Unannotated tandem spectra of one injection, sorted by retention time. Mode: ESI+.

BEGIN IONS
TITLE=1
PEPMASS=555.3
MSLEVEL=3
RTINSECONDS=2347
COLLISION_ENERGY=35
418.7 18
423.0 24
427.3 29
440.3 18
441.2 16
446.4 24
449.5 17
455.9 100
460.8 17
468.5 14
477.4 19
484.2 48
487.4 24
493.5 84
494.6 18
497.5 14
531.4 58
546.7 28
END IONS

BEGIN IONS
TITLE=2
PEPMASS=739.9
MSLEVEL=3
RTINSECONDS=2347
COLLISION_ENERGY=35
567.3 7
624.7 22
637.4 7
645.6 14
650.1 15
654.0 52
674.1 32
683.3 31
688.6 9
694.4 100
701.0 17
702.1 27
707.2 9
724.9 30
728.2 86
728.9 15
730.5 26
731.1 10
END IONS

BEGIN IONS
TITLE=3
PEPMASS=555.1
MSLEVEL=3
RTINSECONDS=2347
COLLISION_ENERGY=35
226.2 11
342.7 17
407.8 10
418.9 29
419.6 7
422.7 44
427.4 8
440.8 48
449.8 25
455.8 100
476.9 10
484.0 15
487.5 55
493.5 91
497.4 8
525.7 22
531.5 50
546.6 9
END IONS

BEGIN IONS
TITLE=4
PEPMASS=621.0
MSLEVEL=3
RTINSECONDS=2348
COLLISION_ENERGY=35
245.2 2
264.0 3
441.4 10
443.2 2
538.4 4
561.2 14
572.7 4
579.8 18
581.6 6
584.0 100
584.6 38
587.5 3
589.2 5
593.4 5
594.6 6
611.9 6
END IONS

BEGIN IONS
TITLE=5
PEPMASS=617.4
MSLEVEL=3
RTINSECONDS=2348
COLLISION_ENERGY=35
475.5 13
513.5 8
522.9 14
556.0 3
558.5 7
574.6 7
576.9 21
578.1 15
579.9 7
584.2 100
593.7 3
END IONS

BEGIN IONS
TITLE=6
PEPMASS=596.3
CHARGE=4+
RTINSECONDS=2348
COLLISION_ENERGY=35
455.8 5
493.5 8
551.0 6
555.2 40
574.6 8
633.6 4
650.3 9
683.1 5
688.0 14
734.4 5
740.1 100
1918.2 4
1932.1 5
1950.4 6
1957.4 7
1972.8 4
1976.4 11
1993.8 6
END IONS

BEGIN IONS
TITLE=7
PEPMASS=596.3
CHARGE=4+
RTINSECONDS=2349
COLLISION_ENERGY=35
435.4 3
455.7 6
493.4 6
531.4 4
550.8 4
555.2 43
574.5 6
633.4 3
650.3 15
682.3 4
683.1 7
688.0 11
734.2 4
739.9 100
1954.9 4
1961.7 2
1994.7 3
1997.4 10
END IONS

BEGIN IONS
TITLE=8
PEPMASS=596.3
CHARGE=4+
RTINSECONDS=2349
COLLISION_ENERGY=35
322.3 3
455.9 6
493.5 9
531.5 5
551.1 7
555.3 43
574.7 8
650.2 10
682.5 5
683.1 5
688.0 18
734.4 3
740.1 100
1937.4 6
1944.2 3
1964.2 3
1973.2 10
1999.0 5
END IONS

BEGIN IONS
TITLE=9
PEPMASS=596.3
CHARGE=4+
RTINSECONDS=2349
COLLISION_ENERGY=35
322.3 3
435.4 3
455.7 5
493.6 8
531.5 4
551.1 6
555.4 39
574.6 8
650.3 7
682.3 2
683.1 5
688.1 15
740.2 100
741.8 2
1955.8 3
1957.0 3
1959.6 3
1997.1 4
END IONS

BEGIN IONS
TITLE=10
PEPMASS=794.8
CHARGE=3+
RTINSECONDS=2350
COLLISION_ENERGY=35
674.2 13
683.0 13
730.8 21
734.1 61
736.8 36
740.0 100
743.5 12
749.5 30
783.5 40
905.6 21
1018.7 21
1031.3 15
1032.1 13
1074.9 17
1123.5 16
1920.4 26
1938.8 30
1972.2 39
END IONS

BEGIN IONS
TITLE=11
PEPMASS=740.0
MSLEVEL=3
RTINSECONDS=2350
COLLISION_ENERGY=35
447.5 15
456.4 13
624.5 20
633.6 17
654.0 46
654.6 30
669.4 14
671.2 17
683.3 55
685.1 16
688.9 23
694.3 100
701.7 17
722.6 22
724.6 23
728.2 80
728.8 31
730.7 81
END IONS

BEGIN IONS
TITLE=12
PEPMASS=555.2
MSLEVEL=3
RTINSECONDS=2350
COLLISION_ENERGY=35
244.1 6
370.6 4
379.6 36
380.5 5
418.7 16
422.7 65
427.6 17
440.5 23
446.7 11
449.8 43
455.6 100
457.8 5
484.2 21
487.4 23
493.4 89
496.3 7
497.5 10
531.3 87
END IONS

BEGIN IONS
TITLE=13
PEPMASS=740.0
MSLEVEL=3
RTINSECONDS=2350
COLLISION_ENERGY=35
447.5 13
456.3 21
624.7 11
626.6 14
654.1 73
669.3 12
674.8 10
677.7 21
682.8 26
683.5 16
694.2 74
701.3 11
702.5 19
722.1 13
723.7 22
725.0 28
728.3 100
730.6 83
END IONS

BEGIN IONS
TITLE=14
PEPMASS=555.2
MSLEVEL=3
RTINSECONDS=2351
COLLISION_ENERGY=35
370.7 9
401.4 6
422.7 26
427.3 24
440.5 27
449.7 73
455.8 100
468.3 10
484.5 13
487.9 9
493.4 68
496.0 7
497.5 13
519.1 10
525.8 16
531.6 45
546.3 8
546.9 10
END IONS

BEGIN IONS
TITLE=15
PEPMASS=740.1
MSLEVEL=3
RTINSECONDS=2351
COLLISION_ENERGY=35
447.5 24
569.1 18
654.1 58
658.2 19
674.0 29
674.6 15
677.4 15
683.3 26
688.6 17
694.3 90
696.9 13
700.8 17
702.5 13
725.0 54
727.8 21
728.4 100
729.0 13
730.8 51
END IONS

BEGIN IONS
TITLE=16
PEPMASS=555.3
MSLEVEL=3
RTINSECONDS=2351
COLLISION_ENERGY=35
370.8 12
418.7 7
422.7 19
441.1 8
446.0 8
449.7 14
455.9 100
468.3 8
479.2 12
484.0 6
487.9 18
493.5 55
497.3 15
525.9 9
531.6 55
541.8 11
542.7 14
544.1 9
END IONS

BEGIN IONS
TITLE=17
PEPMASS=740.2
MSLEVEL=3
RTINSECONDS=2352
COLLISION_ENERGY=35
447.5 13
456.3 10
560.2 13
635.3 11
654.0 58
655.1 14
664.5 12
674.1 17
683.7 14
688.7 14
694.2 23
694.8 53
696.8 14
702.4 18
724.8 26
725.8 13
728.5 100
730.8 41
END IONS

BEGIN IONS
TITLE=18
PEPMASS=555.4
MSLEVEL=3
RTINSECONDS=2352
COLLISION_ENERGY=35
318.8 10
353.7 5
371.2 8
418.7 11
423.0 19
438.3 5
440.5 5
446.4 20
449.9 6
455.8 58
460.6 23
484.4 13
487.7 8
493.6 100
497.2 5
498.3 8
531.6 17
546.6 6
END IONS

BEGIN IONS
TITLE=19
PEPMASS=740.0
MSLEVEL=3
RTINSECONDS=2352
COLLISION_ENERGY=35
447.4 19
497.5 14
560.6 25
588.3 32
605.5 15
624.4 14
634.7 24
653.8 45
657.4 13
658.9 15
671.2 23
674.3 41
685.2 31
694.2 55
728.2 13
729.1 13
730.6 100
731.6 15
END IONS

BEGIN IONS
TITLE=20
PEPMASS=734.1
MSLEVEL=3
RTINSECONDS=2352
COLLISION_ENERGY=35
258.1 51
311.2 6
330.2 21
427.2 9
447.6 50
448.4 78
480.2 4
495.8 31
497.4 56
584.6 16
624.6 22
654.7 18
665.6 30
674.1 100
722.5 62
723.7 14
END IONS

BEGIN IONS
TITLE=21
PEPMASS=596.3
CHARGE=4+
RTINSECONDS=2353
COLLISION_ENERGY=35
322.2 3
435.5 3
455.7 3
493.5 8
531.6 3
550.9 10
555.2 47
556.2 4
574.5 10
633.4 3
644.7 3
650.3 13
682.7 10
687.9 17
734.1 3
734.7 5
740.0 100
1930.0 7
END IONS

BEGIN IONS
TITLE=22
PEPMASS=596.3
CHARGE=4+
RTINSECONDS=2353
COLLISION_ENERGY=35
322.3 3
435.4 4
455.6 4
456.3 3
493.4 9
550.9 8
555.2 33
574.3 9
633.5 3
644.5 3
650.2 7
683.2 7
687.9 14
734.1 5
740.0 100
1960.6 6
1996.9 12
1998.5 5
END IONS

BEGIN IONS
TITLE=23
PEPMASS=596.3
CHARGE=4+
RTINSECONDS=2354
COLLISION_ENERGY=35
455.9 6
493.5 9
551.0 9
555.3 39
574.4 4
650.3 9
682.6 6
683.4 4
688.1 12
734.3 5
740.1 100
1913.3 9
1960.4 4
1968.5 12
1973.6 4
1976.9 4
1986.3 4
1993.0 4
END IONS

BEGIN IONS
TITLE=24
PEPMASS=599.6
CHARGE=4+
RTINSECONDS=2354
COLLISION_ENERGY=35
485.5 100
535.1 15
543.9 13
568.0 11
591.6 11
647.5 14
648.7 10
665.1 32
682.0 12
695.4 12
705.6 17
714.5 15
872.6 12
1866.7 18
1962.9 40
1985.0 13
1992.2 16
1999.4 12
END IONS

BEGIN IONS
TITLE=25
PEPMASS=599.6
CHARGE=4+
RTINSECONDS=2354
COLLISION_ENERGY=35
476.6 11
485.5 100
486.5 13
518.5 11
534.8 19
647.5 16
664.7 30
665.5 17
682.0 13
705.6 12
714.2 22
728.8 13
813.7 11
872.6 19
1848.0 12
1887.1 11
1969.5 31
1970.2 36
END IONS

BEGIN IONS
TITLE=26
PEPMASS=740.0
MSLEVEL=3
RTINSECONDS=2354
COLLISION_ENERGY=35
447.5 13
560.0 9
597.8 11
624.8 27
636.4 8
654.0 45
664.9 16
671.2 17
682.1 8
683.5 23
694.2 100
695.0 22
696.2 20
702.2 41
722.2 8
728.2 94
730.5 35
731.5 17
END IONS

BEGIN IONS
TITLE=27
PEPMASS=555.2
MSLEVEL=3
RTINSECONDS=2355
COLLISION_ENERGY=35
379.7 18
410.3 7
416.9 12
418.8 6
427.3 4
446.4 21
450.1 6
455.6 100
456.6 20
460.3 3
468.3 4
484.3 5
487.8 9
493.4 43
497.5 6
529.3 4
531.4 34
544.2 8
END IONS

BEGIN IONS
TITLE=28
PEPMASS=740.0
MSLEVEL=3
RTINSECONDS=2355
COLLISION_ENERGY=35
447.4 17
612.4 10
646.0 14
653.9 42
655.7 9
658.5 15
674.1 15
677.4 10
683.0 22
690.6 11
694.2 100
702.1 22
707.2 23
719.2 21
722.3 21
724.7 13
728.2 93
730.6 58
END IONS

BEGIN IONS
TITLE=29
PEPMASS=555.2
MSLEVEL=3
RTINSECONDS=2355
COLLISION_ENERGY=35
186.8 6
362.3 16
370.8 13
418.8 14
422.7 39
425.2 8
438.3 18
446.3 16
449.6 29
455.7 77
456.6 18
486.1 11
487.4 12
493.4 100
531.8 26
542.1 11
542.7 8
546.4 10
END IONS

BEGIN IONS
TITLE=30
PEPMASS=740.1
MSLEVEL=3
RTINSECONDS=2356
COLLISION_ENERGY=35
456.3 17
559.8 19
653.9 58
674.4 26
683.8 26
686.0 23
688.7 35
694.4 100
697.0 22
702.5 22
707.2 38
721.9 18
724.9 30
725.7 20
728.4 96
729.3 18
730.6 99
731.2 24
END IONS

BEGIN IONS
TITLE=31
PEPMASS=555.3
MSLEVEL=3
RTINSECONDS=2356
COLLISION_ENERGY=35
254.1 3
353.5 2
370.9 9
387.5 4
422.6 3
427.6 5
440.5 5
446.4 14
449.5 5
455.8 97
468.3 12
484.3 14
487.3 3
493.5 100
498.6 3
516.5 12
531.6 42
546.8 11
END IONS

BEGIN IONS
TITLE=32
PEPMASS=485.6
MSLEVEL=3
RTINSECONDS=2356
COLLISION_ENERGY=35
174.8 4
323.3 3
370.4 5
371.4 6
372.4 4
379.3 11
380.2 21
419.6 3
428.2 9
433.5 5
437.0 100
437.8 4
442.2 13
451.9 3
452.5 4
455.9 3
467.4 6
476.7 9
END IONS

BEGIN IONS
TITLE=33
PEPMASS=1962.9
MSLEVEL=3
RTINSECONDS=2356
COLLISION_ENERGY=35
1769.9 5
1828.6 6
1870.9 15
1879.7 3
1893.1 32
1900.0 5
1908.9 8
1922.4 19
1931.2 30
1935.0 10
1939.5 3
1942.5 13
1943.9 6
1948.8 100
1954.4 12
1955.5 6
1958.0 16
1961.0 3
END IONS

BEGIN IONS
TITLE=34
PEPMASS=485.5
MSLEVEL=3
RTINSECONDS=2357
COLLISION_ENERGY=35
175.3 5
323.4 2
370.4 4
379.5 17
380.6 2
410.7 6
419.3 10
428.4 6
436.9 100
437.6 26
441.9 8
452.5 2
467.4 7
476.8 22
END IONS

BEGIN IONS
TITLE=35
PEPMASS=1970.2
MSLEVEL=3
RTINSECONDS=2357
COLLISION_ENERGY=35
1872.7 100
1874.9 83
1906.2 39
1923.2 17
1927.9 45
1931.6 27
1932.3 43
1937.5 24
1940.5 29
1945.3 18
1949.6 73
1953.1 15
1954.8 43
1956.0 13
1958.5 22
1961.7 14
1967.2 28
1969.9 14
END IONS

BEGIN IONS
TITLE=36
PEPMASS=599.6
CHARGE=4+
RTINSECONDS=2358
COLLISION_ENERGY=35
485.5 100
486.5 12
534.8 11
591.5 9
647.5 15
665.1 28
695.5 11
705.7 13
714.0 13
729.4 9
732.4 10
872.6 11
969.6 9
1900.8 11
1957.6 16
1959.7 28
1977.5 9
1990.6 27
END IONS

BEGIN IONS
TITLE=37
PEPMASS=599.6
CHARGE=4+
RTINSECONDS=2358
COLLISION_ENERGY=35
485.5 100
486.5 11
535.1 17
567.9 12
643.6 9
647.5 13
665.0 21
682.2 11
705.6 11
713.9 13
732.5 9
872.6 9
969.6 12
1887.9 17
1906.9 11
1939.1 21
1974.1 30
1991.3 23
END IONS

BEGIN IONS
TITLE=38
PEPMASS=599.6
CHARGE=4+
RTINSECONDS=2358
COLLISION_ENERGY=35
485.5 100
534.9 17
647.5 13
664.8 17
665.7 13
695.5 12
705.8 13
713.9 16
1871.1 12
1893.5 29
1919.4 34
1940.0 20
1946.0 95
1947.4 25
1958.2 13
1991.8 66
1993.7 53
1999.1 34
END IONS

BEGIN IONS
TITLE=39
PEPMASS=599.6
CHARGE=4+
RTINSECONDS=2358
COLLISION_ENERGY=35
485.6 100
535.1 15
568.0 18
591.2 11
644.0 10
647.5 13
664.8 24
665.5 14
681.9 11
695.3 11
700.3 12
714.1 15
872.7 15
1916.7 15
1968.4 17
1973.8 10
1989.3 10
1998.8 13
END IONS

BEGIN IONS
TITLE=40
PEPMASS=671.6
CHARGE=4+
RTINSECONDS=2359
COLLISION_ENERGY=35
617.4 100
822.5 22
823.1 39
851.3 7
1883.9 6
1922.9 5
1934.8 15
1943.6 4
1960.4 4
1962.2 8
1976.5 6
1977.7 15
1981.1 13
1986.9 4
1991.5 15
1995.2 5
1996.4 12
1997.7 11
END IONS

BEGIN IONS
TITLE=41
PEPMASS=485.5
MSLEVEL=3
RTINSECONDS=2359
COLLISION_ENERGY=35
175.1 8
194.9 3
226.0 2
303.4 3
353.9 6
370.9 3
373.5 3
379.5 29
388.5 8
419.5 10
428.8 5
437.0 100
438.0 13
452.3 14
457.4 2
467.4 5
476.7 24
477.4 14
END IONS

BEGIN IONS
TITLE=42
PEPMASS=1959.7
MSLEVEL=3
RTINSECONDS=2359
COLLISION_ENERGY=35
1763.1 58
1839.5 7
1890.6 11
1901.7 6
1907.3 6
1909.7 17
1927.2 100
1934.3 10
1938.7 40
1939.9 8
1941.1 46
1942.5 19
1943.2 46
1944.6 13
1945.8 9
1947.3 16
1952.2 12
1957.7 9
END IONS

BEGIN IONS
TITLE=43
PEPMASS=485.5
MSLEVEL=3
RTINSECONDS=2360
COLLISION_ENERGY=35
175.1 10
177.0 2
362.3 2
379.3 10
380.1 8
411.1 3
419.2 12
437.0 100
437.9 5
468.6 3
476.7 23
END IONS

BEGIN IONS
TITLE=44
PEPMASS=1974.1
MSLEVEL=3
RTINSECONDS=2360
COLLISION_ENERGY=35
1728.3 22
1827.6 55
1864.5 31
1865.9 25
1902.3 28
1912.0 22
1914.6 13
1916.6 17
1930.3 14
1931.7 42
1937.9 38
1939.8 100
1940.5 19
1944.9 26
1946.2 12
1953.7 20
1962.2 18
1974.4 80
END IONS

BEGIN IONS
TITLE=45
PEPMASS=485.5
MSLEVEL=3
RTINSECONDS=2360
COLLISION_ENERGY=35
186.1 2
227.0 2
285.2 5
337.2 6
362.1 9
379.7 21
380.5 11
428.1 25
431.3 3
436.9 100
442.0 4
451.3 6
459.9 7
468.0 4
476.7 21
END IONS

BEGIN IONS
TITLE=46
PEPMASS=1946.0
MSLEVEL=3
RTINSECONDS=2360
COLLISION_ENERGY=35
1730.0 17
1857.2 59
1859.9 29
1867.4 26
1872.2 10
1878.4 20
1879.6 63
1887.5 13
1891.6 16
1903.0 9
1914.6 100
1916.2 30
1922.4 38
1929.1 53
1932.4 11
1935.3 11
1936.6 66
1946.3 59
END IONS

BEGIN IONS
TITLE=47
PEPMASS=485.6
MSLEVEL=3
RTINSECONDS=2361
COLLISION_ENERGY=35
175.1 5
176.3 3
195.1 4
226.2 3
315.5 5
361.5 4
379.4 24
380.4 3
389.2 6
427.4 7
432.5 5
436.9 100
437.6 29
438.3 3
442.8 7
452.4 3
453.4 3
476.9 23
END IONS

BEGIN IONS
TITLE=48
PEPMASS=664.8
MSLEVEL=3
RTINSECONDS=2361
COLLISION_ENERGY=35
323.3 10
437.0 3
468.1 12
485.5 100
535.4 8
536.4 2
599.5 4
602.2 10
647.7 10
END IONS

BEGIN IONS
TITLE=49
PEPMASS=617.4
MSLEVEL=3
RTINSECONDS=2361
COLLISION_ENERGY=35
552.4 4
554.6 3
559.4 18
570.2 2
577.3 22
579.6 11
584.1 100
586.5 4
588.6 14
593.3 3
594.1 2
599.4 2
608.3 6
END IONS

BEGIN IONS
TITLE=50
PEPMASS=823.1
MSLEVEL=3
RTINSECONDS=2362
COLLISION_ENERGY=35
510.7 8
542.0 8
608.5 5
648.3 5
690.1 22
697.0 4
712.0 12
722.1 4
739.6 9
745.4 96
746.2 8
747.0 4
769.5 11
772.7 15
778.6 100
779.2 41
784.4 38
785.1 8
END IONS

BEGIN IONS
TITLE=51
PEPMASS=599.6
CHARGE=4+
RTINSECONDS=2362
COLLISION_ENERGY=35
485.6 100
486.6 15
647.5 13
665.7 15
681.9 14
695.4 15
714.0 14
732.4 13
969.6 12
1896.5 14
1938.6 15
1959.6 25
1964.9 14
1974.3 21
1977.9 25
1983.2 24
1990.5 20
1992.2 22
END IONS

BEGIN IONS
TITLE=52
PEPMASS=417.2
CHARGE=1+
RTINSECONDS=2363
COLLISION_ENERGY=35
263.2 15
274.1 6
302.1 100
399.4 4
END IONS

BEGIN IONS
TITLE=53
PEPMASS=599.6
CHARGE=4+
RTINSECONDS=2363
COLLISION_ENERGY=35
485.5 100
544.6 9
567.8 9
643.3 17
647.5 12
665.1 33
695.5 13
714.3 14
729.3 19
872.5 14
969.7 9
1870.3 13
1875.4 9
1963.7 14
1966.0 11
1967.3 29
1986.8 9
1995.6 19
END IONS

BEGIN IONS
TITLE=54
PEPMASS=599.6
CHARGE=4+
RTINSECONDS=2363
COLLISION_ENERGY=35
485.5 100
575.2 22
647.6 15
665.0 17
665.7 16
713.9 16
732.4 13
739.4 14
740.2 22
813.6 13
1909.4 21
1926.0 14
1954.8 13
1960.7 22
1980.0 41
1981.8 51
1984.4 50
1994.9 29
END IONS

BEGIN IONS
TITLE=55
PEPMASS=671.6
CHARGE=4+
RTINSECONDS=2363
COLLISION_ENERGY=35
584.2 2
613.3 3
617.5 100
822.5 15
823.2 39
851.2 12
1913.1 3
1952.7 4
1970.3 3
1971.1 3
1974.0 5
1974.9 2
1976.8 3
1982.8 4
1984.2 5
1988.0 7
1995.2 15
1997.5 2
END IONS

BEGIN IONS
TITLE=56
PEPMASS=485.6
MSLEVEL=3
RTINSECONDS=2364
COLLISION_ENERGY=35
175.0 8
226.3 20
355.3 4
370.9 3
380.1 88
388.2 7
393.5 7
411.0 12
425.3 6
428.1 15
436.8 100
437.4 14
442.1 24
445.9 5
452.6 5
459.4 22
467.4 16
476.7 43
END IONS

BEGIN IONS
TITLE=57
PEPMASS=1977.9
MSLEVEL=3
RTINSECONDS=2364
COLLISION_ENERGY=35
1801.5 14
1828.5 7
1853.4 9
1883.4 12
1887.7 5
1891.0 39
1893.3 10
1916.6 7
1924.1 6
1930.7 25
1946.0 12
1946.7 100
1949.3 15
1953.9 8
1955.3 8
1962.7 8
1973.7 10
1974.7 19
END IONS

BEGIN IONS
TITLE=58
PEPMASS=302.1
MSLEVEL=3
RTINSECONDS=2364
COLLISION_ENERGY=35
120.0 36
127.0 5
154.9 34
217.4 3
218.3 2
233.1 7
245.2 7
256.1 22
274.1 100
284.3 6
END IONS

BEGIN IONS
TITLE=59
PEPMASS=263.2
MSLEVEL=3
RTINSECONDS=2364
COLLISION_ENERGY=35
115.9 100
119.9 8
143.9 2
244.8 4
246.1 9
END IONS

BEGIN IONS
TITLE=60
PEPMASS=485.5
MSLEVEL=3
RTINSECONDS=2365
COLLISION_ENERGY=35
175.0 4
243.9 4
355.4 3
362.2 6
379.5 10
380.3 6
419.3 6
420.1 7
428.0 5
436.9 100
437.7 12
452.3 5
459.3 3
468.3 4
476.6 28
477.3 10
END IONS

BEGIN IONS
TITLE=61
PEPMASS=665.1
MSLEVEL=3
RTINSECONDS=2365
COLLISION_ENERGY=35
195.0 3
233.1 4
342.3 3
485.4 100
486.0 46
518.4 5
535.2 36
591.9 11
599.2 5
647.3 24
665.0 9
END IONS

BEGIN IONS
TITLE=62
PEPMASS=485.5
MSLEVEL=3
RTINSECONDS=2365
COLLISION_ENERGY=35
226.2 9
240.3 14
241.1 12
270.8 24
305.3 3
379.7 29
419.7 82
428.1 8
431.5 9
437.1 100
442.7 38
446.1 7
459.1 16
460.3 14
476.6 78
END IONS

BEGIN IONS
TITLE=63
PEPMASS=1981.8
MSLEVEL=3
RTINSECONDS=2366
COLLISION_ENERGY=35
1839.1 6
1859.4 11
1865.9 6
1878.2 22
1912.4 11
1916.6 9
1917.6 6
1923.1 6
1936.4 15
1938.6 52
1945.9 19
1949.1 100
1956.2 13
1960.6 7
1972.6 16
1976.4 6
1978.3 24
1981.5 18
END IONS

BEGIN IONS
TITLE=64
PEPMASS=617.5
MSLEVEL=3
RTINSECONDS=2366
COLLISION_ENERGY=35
521.2 2
554.6 2
555.9 4
556.9 4
559.4 15
577.2 22
579.8 23
584.2 100
586.0 3
588.9 11
599.4 3
608.4 4
END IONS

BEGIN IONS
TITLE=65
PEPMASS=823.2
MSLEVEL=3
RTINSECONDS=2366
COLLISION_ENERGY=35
584.2 6
697.1 3
723.2 2
745.6 21
759.6 3
766.5 2
769.0 6
771.6 2
772.4 3
773.4 4
778.5 100
779.4 11
784.5 30
785.2 14
806.0 3
END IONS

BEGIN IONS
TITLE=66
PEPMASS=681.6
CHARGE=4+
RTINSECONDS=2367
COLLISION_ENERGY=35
499.4 17
500.1 9
502.0 9
510.4 11
519.1 12
549.0 12
566.4 18
567.5 11
605.7 25
673.3 11
722.7 57
723.6 10
796.2 23
844.8 100
845.7 19
1949.6 14
1954.7 17
1969.8 21
END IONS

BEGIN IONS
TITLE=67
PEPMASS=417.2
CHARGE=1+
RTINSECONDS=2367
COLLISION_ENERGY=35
263.1 15
274.2 5
302.1 100
399.2 5
END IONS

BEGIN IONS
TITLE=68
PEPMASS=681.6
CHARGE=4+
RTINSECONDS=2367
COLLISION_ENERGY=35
499.6 28
510.3 10
519.1 14
549.1 21
563.6 12
566.5 20
605.5 14
606.2 12
673.4 12
722.6 50
723.3 22
796.2 24
844.8 100
845.7 33
902.0 11
1927.0 32
1977.2 31
1985.6 17
END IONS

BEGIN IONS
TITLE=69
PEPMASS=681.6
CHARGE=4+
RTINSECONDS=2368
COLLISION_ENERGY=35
499.6 34
501.9 16
549.1 25
566.4 28
605.4 17
673.3 17
722.6 76
796.3 35
844.6 100
845.4 48
1865.0 24
1939.8 15
1977.7 26
1979.2 39
1986.4 33
1991.0 36
1996.1 18
1998.7 31
END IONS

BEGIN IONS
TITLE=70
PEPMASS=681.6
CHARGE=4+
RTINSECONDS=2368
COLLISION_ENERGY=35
499.6 21
510.4 9
518.9 10
549.1 18
563.7 9
566.4 17
567.4 11
605.6 24
673.3 9
722.8 65
723.6 14
796.8 16
844.8 100
845.7 33
1968.7 13
1976.1 9
1987.6 16
1997.9 9
END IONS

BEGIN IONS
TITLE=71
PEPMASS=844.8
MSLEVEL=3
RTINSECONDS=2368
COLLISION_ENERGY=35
427.3 38
447.1 29
461.3 60
490.8 35
499.6 25
546.4 31
550.4 23
559.3 34
591.5 22
592.3 44
663.4 44
664.4 100
692.5 32
823.6 80
824.7 39
827.1 76
835.6 78
836.2 74
END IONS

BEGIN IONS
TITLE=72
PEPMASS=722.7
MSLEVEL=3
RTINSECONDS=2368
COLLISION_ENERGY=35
207.0 12
300.3 26
348.0 20
453.3 14
455.8 21
461.0 15
476.9 34
484.3 24
490.9 25
491.7 22
499.5 100
500.6 38
546.4 38
547.5 12
605.9 20
696.5 15
699.8 15
714.1 46
END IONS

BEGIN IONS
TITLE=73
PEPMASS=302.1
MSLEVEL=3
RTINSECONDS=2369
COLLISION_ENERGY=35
120.0 34
127.1 3
154.9 34
218.2 4
233.1 8
245.1 5
256.3 19
274.0 100
284.2 7
END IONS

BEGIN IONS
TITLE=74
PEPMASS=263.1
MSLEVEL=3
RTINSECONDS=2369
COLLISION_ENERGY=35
115.9 100
120.0 37
143.4 6
246.1 7
END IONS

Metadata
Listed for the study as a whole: food metagenome, blank sample
Mass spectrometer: LTQ-FT (Thermo Fisher Scientific)
Sample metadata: food: Pork hum; organism: food metagenome
Study: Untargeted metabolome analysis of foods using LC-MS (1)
